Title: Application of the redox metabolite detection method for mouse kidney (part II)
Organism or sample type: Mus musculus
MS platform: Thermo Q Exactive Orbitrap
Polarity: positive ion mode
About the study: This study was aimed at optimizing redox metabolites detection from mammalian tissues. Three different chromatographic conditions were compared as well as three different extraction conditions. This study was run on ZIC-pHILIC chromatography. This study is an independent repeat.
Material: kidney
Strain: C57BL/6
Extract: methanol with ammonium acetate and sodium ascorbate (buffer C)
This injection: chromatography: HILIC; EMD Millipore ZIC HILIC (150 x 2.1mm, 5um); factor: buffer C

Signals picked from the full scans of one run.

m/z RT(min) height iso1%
806.490 1.83 1.2e6 -
610.184 1.83 1.2e6 63
816.589 1.86 1.2e7 52
778.574 1.86 4.8e6 46
88.175 1.86 2.3e6 -
806.569 1.88 2.0e8 51
834.600 1.88 1.8e7 53
764.558 1.88 1.2e7 50
780.553 1.88 9.2e6 46
89.618 1.88 6.6e6 -
766.572 1.88 6.2e6 48
89.617 1.88 6.0e6 -
804.554 1.88 5.3e6 52
88.063 1.88 4.9e6 -
89.729 1.88 3.1e6 9
86.951 1.88 2.8e6 8
88.176 1.88 2.6e6 -
86.950 1.88 2.3e6 9
828.552 1.88 1.3e6 68
792.590 1.91 1.7e8 50
782.569 1.91 8.7e7 50
758.569 1.91 6.8e7 46
760.584 1.91 3.7e7 43
810.600 1.91 2.5e7 48
734.569 1.91 2.4e7 48
786.600 1.91 1.7e7 47
790.574 1.91 1.1e7 -
732.553 1.91 7.6e6 42
768.589 1.91 6.7e6 46
833.587 1.91 6.2e6 -
88.065 1.91 5.6e6 -
756.554 1.91 5.1e6 43
744.589 1.91 3.7e6 40
746.605 1.91 3.1e6 41
84.285 1.91 2.2e6 -
706.538 1.91 2.0e6 42
84.283 1.91 1.7e6 -
87.063 1.91 1.3e6 -
730.539 1.91 1.2e6 43
87.062 1.91 1.1e6 -
84.509 1.91 1.1e6 -
701.559 1.93 2.3e7 40
393.285 1.93 1.2e7 21
89.730 1.93 3.1e6 -
88.177 1.93 2.5e6 -
376.259 1.93 2.5e6 25
421.317 1.93 2.3e6 34
304.175 1.95 3.6e6 17
601.335 2.00 1.4e6 44
526.314 2.00 1.2e6 -
703.575 2.03 4.2e7 42
526.293 2.03 8.2e6 31
454.389 2.03 4.0e6 35
546.355 2.03 3.6e6 34
452.373 2.03 3.5e6 31
583.324 2.03 2.3e6 24
552.403 2.03 2.0e6 30
538.387 2.03 1.6e6 31
472.342 2.03 1.5e6 30
476.373 2.03 1.4e6 -
78.174 2.03 1.2e6 -
456.405 2.03 1.2e6 -
74.096 2.05 1.7e7 -
568.340 2.05 1.4e7 33
448.342 2.05 1.2e7 43
428.374 2.05 1.2e7 31
502.293 2.05 3.5e6 37
450.358 2.05 2.5e6 -
508.376 2.05 1.9e6 -
550.387 2.05 1.3e6 -
524.371 2.08 1.0e8 28
522.356 2.08 3.0e7 27
426.358 2.08 1.9e7 32
424.342 2.08 1.3e7 27
544.340 2.08 1.2e7 37
191.164 2.08 2.2e6 -
184.073 2.08 1.3e6 -
438.298 2.08 1.3e6 -
478.293 2.08 1.1e6 -
400.342 2.10 3.7e7 24
520.340 2.10 3.6e7 31
482.324 2.10 4.2e6 28
398.326 2.10 4.1e6 27
510.355 2.10 3.7e6 -
480.308 2.10 2.1e6 45
236.149 2.10 1.5e6 -
480.345 2.10 1.2e6 -
542.323 2.10 1.1e6 -
277.100 2.10 1.1e6 -
496.340 2.12 2.0e8 27
482.360 2.12 8.1e6 37
113.060 2.12 1.8e6 -
219.122 2.12 1.6e6 -
446.326 2.12 1.4e6 37
494.324 2.15 2.4e6 -
128.062 2.15 1.1e6 -
238.115 2.17 5.1e6 -
454.293 2.17 3.3e6 31
402.348 2.17 1.6e6 -
511.359 2.17 1.3e6 -
220.088 2.20 4.8e6 20
115.054 2.20 2.1e6 -
163.031 2.20 1.6e6 -
239.995 2.20 1.2e6 -
238.099 2.22 2.4e9 14
125.015 2.22 2.7e7 9
179.062 2.22 8.7e6 16
241.093 2.22 3.1e6 -
518.322 2.22 2.7e6 -
370.295 2.22 1.6e6 -
235.090 2.22 1.1e6 -
372.311 2.25 4.9e6 27
116.062 2.25 1.3e6 -
368.279 2.25 1.1e6 -
249.115 2.27 4.1e6 20
238.122 2.27 1.9e6 -
416.337 2.27 1.2e6 -
207.057 2.29 2.2e7 15
238.089 2.29 1.3e7 -
344.279 2.29 1.8e6 -
410.147 2.29 1.2e6 -
224.083 2.32 2.1e8 13
343.295 2.32 4.1e6 22
300.289 2.32 1.4e6 -
135.101 2.37 5.7e6 7
253.100 2.37 1.3e6 -
254.094 2.39 3.2e7 14
188.074 2.39 1.1e7 9
174.112 2.42 1.7e6 -
316.248 2.42 1.4e6 -
315.264 2.42 1.2e6 27
430.126 2.44 4.6e6 22
235.099 2.44 4.5e6 12
619.164 2.44 2.9e6 36
400.152 2.44 2.4e6 18
176.074 2.44 1.5e6 -
239.066 2.47 7.3e7 10
325.103 2.47 6.2e6 16
192.159 2.47 3.2e6 -
396.132 2.47 3.0e6 22
206.081 2.47 2.5e6 -
216.123 2.47 2.2e6 -
131.049 2.47 2.0e6 -
231.170 2.47 1.7e6 -
172.097 2.47 1.4e6 -
256.175 2.47 1.1e6 -
395.148 2.47 1.1e6 -
288.217 2.49 2.8e6 -
287.232 2.49 2.4e6 13
74.097 2.51 1.5e7 -
295.120 2.51 4.3e6 13
226.099 2.54 1.3e6 -
240.091 2.54 1.1e6 -
240.078 2.59 1.5e7 15
195.123 2.59 1.2e7 9
237.105 2.59 6.8e6 -
221.110 2.64 4.3e8 12
167.081 2.64 9.2e6 -
222.109 2.66 2.8e6 -
238.108 2.66 1.1e6 -
124.087 2.69 3.6e6 -
252.078 2.69 1.2e6 -
194.081 2.71 2.4e6 -
149.071 2.71 1.3e6 -
162.058 2.71 1.2e6 -
125.015 2.76 2.2e6 -
168.123 2.86 6.0e6 7
124.087 2.86 2.7e6 -
170.045 2.88 3.2e7 8
188.055 2.88 2.5e7 7
251.123 2.88 2.5e7 10
151.096 2.88 1.5e7 7
110.024 2.88 2.0e6 10
223.092 2.88 1.9e6 15
196.154 2.88 1.2e6 -
260.185 2.91 3.9e6 16
228.048 2.93 1.3e6 -
124.087 2.96 2.7e6 -
206.066 2.98 6.8e6 9
102.055 3.01 2.7e6 -
316.211 3.01 2.4e6 -
187.054 3.03 3.0e6 -
263.069 3.03 1.4e6 12
102.055 3.13 6.0e6 5
430.126 3.15 2.6e6 24
123.050 3.18 2.4e6 -
74.096 3.20 1.2e7 -
123.055 3.23 3.5e8 0
124.059 3.23 2.4e7 3
205.064 3.23 2.2e6 -
206.048 3.25 9.7e6 8
148.043 3.28 9.3e6 5
153.066 3.28 6.0e6 7
176.038 3.30 1.5e6 -
378.159 3.33 1.2e6 24
246.170 3.35 8.7e6 13
250.093 3.38 2.5e7 11
233.092 3.43 1.5e6 16
124.087 3.60 2.2e6 -
271.074 3.60 2.0e6 12
